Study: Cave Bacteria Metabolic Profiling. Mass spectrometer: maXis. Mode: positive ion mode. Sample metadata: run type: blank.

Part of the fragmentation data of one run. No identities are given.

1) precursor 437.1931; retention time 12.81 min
149.025;10.5
161.097;9.9
167.013;8.2
169.052;11.9
174.985;12.1
184.971;8.8
199.029;8.7
301.143;17.6
435.319;13.4
437.191;100.0

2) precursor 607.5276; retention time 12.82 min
309.153;11.6
315.190;16.6
327.233;19.3
328.220;11.6
329.251;12.8
371.223;12.4
374.236;12.0
605.223;12.2
605.330;16.6
607.529;100.0

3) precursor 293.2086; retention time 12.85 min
98.965;10.6
115.964;100.0
117.961;60.1
119.955;10.1
135.971;15.7
158.992;10.4
195.142;11.6
203.051;13.1
213.941;13.6
291.265;20.5

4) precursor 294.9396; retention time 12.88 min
115.964;100.0
117.958;69.6
119.956;26.7
120.957;14.2
130.981;11.9
133.974;21.5
141.988;12.1
211.946;18.3
229.956;17.8
231.947;16.2

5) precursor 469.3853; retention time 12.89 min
155.019;6.8
181.056;4.8
205.016;4.4
269.085;5.5
301.220;4.6
335.287;4.5
357.169;4.9
389.116;4.6
466.535;6.7
469.387;100.0

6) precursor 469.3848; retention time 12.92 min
158.995;5.6
163.002;5.2
164.985;5.2
185.011;10.2
208.075;5.3
232.136;5.5
355.818;5.4
466.535;16.4
467.539;6.2
469.386;100.0

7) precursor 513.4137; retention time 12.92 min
177.016;6.8
238.951;5.9
256.269;8.6
301.167;5.8
316.766;6.1
328.231;8.3
343.223;6.2
403.184;5.8
451.796;6.0
513.413;100.0

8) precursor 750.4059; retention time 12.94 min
327.223;2.1
693.341;3.0
694.354;2.3
709.380;100.0
710.382;56.4
711.380;50.0
711.482;2.4
712.382;16.8
713.385;1.8
750.400;1.6

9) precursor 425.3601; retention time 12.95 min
161.016;6.4
170.998;5.9
189.007;8.7
195.067;13.1
245.088;6.0
258.890;5.6
343.186;7.0
359.203;8.9
381.165;7.7
425.359;100.0

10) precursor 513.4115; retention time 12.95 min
175.038;5.9
199.037;4.9
256.260;4.5
270.963;4.6
283.266;6.0
294.276;5.1
348.188;4.7
450.838;4.9
471.263;4.8
513.413;100.0

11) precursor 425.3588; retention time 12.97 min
170.993;15.5
173.013;9.7
174.991;9.1
189.003;9.0
209.077;10.1
213.039;8.1
297.134;8.8
337.189;10.3
343.195;7.9
425.359;100.0

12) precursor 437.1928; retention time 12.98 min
127.012;10.0
159.007;12.8
189.009;13.4
199.025;9.8
301.217;11.6
303.039;10.4
331.180;9.4
389.085;9.0
397.136;10.2
437.194;100.0

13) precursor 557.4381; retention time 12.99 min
100.111;6.9
170.998;6.9
273.216;6.0
311.281;5.9
321.977;6.5
327.225;6.1
342.124;6.7
373.232;8.8
455.866;5.7
557.438;100.0

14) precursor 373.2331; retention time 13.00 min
115.960;17.9
129.070;14.8
157.100;25.2
171.001;18.8
327.227;100.0
328.232;30.7
335.153;16.1
371.177;15.0
371.218;27.6
371.277;36.6

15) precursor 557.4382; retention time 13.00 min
116.970;8.5
168.004;10.6
313.097;9.2
325.205;11.5
327.224;14.1
387.182;14.8
536.692;9.2
554.549;9.0
555.418;11.0
557.437;100.0

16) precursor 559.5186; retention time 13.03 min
91.001;6.2
217.038;8.3
233.075;14.0
273.144;8.4
327.231;12.0
373.230;11.0
557.437;50.6
557.516;6.8
558.010;6.2
559.515;100.0

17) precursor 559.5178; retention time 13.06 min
90.976;7.9
187.009;7.1
215.110;7.9
257.153;7.5
261.047;7.5
373.234;10.4
490.261;7.6
557.444;57.1
557.525;7.3
559.516;100.0

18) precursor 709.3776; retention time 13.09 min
170.975;78.5
271.156;67.8
327.213;75.3
371.212;60.2
395.250;77.4
425.768;64.5
621.641;69.9
664.460;75.3
706.470;100.0
707.616;68.8

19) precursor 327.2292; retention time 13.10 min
192.874;12.5
212.877;9.5
215.888;16.3
220.866;10.2
228.896;9.7
230.865;9.5
233.900;18.8
263.891;8.5
325.214;12.7
327.230;100.0

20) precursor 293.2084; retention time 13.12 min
115.966;100.0
116.962;14.1
117.960;55.8
119.954;21.0
133.974;13.4
135.969;12.6
177.132;12.8
207.113;12.8
208.178;12.0
229.958;24.2

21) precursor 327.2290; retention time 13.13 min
117.962;9.4
118.969;9.9
212.878;9.9
215.894;10.3
228.895;9.4
233.898;19.3
235.895;8.5
238.879;10.9
325.216;11.8
327.229;100.0

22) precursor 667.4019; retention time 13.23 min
175.030;10.4
226.953;10.4
291.151;10.1
329.247;12.5
343.226;21.8
394.179;10.6
440.210;10.7
581.281;10.1
665.575;10.4
667.405;100.0

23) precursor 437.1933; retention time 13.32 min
126.981;12.2
133.073;12.4
169.050;16.9
189.023;12.4
303.120;11.2
321.065;11.0
325.216;15.3
328.159;11.7
435.338;15.5
437.195;100.0

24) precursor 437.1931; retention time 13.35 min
167.036;10.5
173.008;10.7
189.004;20.8
213.088;12.5
284.089;12.7
315.158;17.3
327.227;15.2
435.174;11.2
435.325;22.0
437.192;100.0

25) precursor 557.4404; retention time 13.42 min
124.975;7.9
274.146;8.1
289.174;7.7
289.214;8.8
293.234;7.6
341.206;7.5
421.243;7.7
422.962;8.3
555.352;9.9
557.439;100.0

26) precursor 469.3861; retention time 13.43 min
173.037;4.9
175.003;5.0
252.122;5.0
342.196;5.0
420.786;5.0
466.536;6.5
467.251;5.3
467.448;5.8
467.535;8.5
469.386;100.0

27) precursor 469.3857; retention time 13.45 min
116.985;4.6
176.973;3.8
183.060;4.0
304.223;3.7
356.186;3.8
401.139;3.8
425.258;3.8
466.288;3.7
467.542;5.2
469.387;100.0

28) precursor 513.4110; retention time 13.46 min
209.031;6.0
256.265;10.0
283.262;13.5
315.126;6.3
327.235;8.3
336.796;7.0
343.224;7.3
373.236;7.3
447.341;6.8
513.411;100.0

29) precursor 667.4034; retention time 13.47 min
115.086;10.8
270.152;11.7
296.127;10.0
345.312;10.3
403.200;10.4
663.548;11.9
664.599;18.0
665.454;14.8
665.570;28.0
667.403;100.0

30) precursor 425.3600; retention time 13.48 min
103.137;7.4
167.043;8.0
174.989;8.9
185.011;8.5
189.007;8.1
199.023;8.6
213.046;7.2
379.185;7.0
418.827;6.3
425.360;100.0

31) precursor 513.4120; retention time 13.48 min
256.257;7.4
284.263;6.8
309.139;5.3
313.169;5.8
364.836;5.9
366.227;5.4
399.084;5.4
417.705;5.1
493.196;6.4
513.413;100.0

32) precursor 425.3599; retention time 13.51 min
158.995;8.7
169.054;7.5
174.991;8.9
176.983;7.8
186.994;7.1
197.065;12.0
199.001;12.1
361.207;10.8
379.182;7.0
425.359;100.0

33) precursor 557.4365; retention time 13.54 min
257.083;9.8
264.074;7.5
267.724;8.7
271.107;7.9
327.222;11.4
330.366;7.8
353.262;8.9
518.362;8.2
554.562;8.7
557.437;100.0

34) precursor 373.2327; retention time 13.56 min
109.101;10.6
174.100;10.1
175.140;10.3
228.158;11.4
259.200;9.6
325.213;15.6
327.151;9.8
327.224;100.0
329.207;15.8
371.217;14.7

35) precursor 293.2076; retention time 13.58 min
115.965;100.0
116.969;7.5
117.961;36.4
119.955;11.7
121.103;7.5
133.975;10.0
158.966;7.4
176.981;9.6
211.949;12.5
219.057;7.8

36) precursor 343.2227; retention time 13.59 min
121.964;9.8
145.093;10.7
156.996;10.2
163.116;10.1
187.145;9.4
236.062;9.0
243.219;8.4
341.202;9.3
341.230;11.6
343.222;100.0

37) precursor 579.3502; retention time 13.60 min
117.961;13.2
173.011;12.4
227.088;10.3
251.165;11.2
255.063;13.8
276.167;11.6
308.175;8.9
361.196;10.1
373.235;10.0
579.350;100.0

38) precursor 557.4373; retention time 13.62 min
90.976;6.9
145.108;8.1
154.972;6.4
250.181;7.7
255.053;11.6
327.229;7.4
488.190;7.7
491.331;6.7
555.469;11.5
557.440;100.0

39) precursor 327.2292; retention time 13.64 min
115.963;10.4
192.874;20.9
210.882;10.7
212.880;8.9
217.883;10.5
230.869;11.0
233.900;12.4
240.873;9.5
325.215;10.1
327.229;100.0

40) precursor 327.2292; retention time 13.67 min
115.964;11.4
192.870;8.1
230.864;11.0
230.891;9.6
233.899;15.6
235.893;13.6
240.877;8.6
261.895;10.8
325.211;8.7
327.228;100.0

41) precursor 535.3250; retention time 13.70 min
158.964;21.0
192.996;12.0
218.041;16.4
255.057;12.2
256.261;21.4
318.790;11.9
370.178;11.3
408.789;12.6
426.789;10.8
535.323;100.0

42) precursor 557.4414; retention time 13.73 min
209.963;7.3
275.197;6.9
291.144;7.1
325.220;7.4
327.232;7.1
371.215;8.8
467.259;7.1
475.350;10.4
533.349;10.2
557.438;100.0

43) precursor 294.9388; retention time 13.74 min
97.955;12.4
115.964;78.4
117.960;100.0
119.955;19.6
133.976;23.2
159.087;13.3
164.121;12.2
194.027;13.3
229.955;26.9
249.966;13.0

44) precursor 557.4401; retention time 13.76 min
170.967;8.3
207.107;9.2
233.036;7.9
251.160;14.1
315.179;7.9
371.254;8.0
372.105;8.3
429.273;7.6
496.225;7.7
557.439;100.0

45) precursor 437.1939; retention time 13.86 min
150.972;11.7
170.998;12.4
205.018;11.0
221.110;10.9
240.958;12.7
270.315;11.5
327.223;17.5
435.234;15.5
435.325;11.5
437.192;100.0

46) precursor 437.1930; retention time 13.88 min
173.016;9.3
229.060;9.1
235.083;8.3
235.174;12.9
254.124;9.3
299.153;10.1
303.124;9.1
373.164;9.0
423.706;8.5
437.194;100.0

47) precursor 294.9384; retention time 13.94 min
105.071;15.9
115.964;100.0
117.959;82.4
119.957;28.0
128.959;14.8
134.978;14.2
135.972;23.1
211.950;15.7
229.957;17.8
247.967;19.3
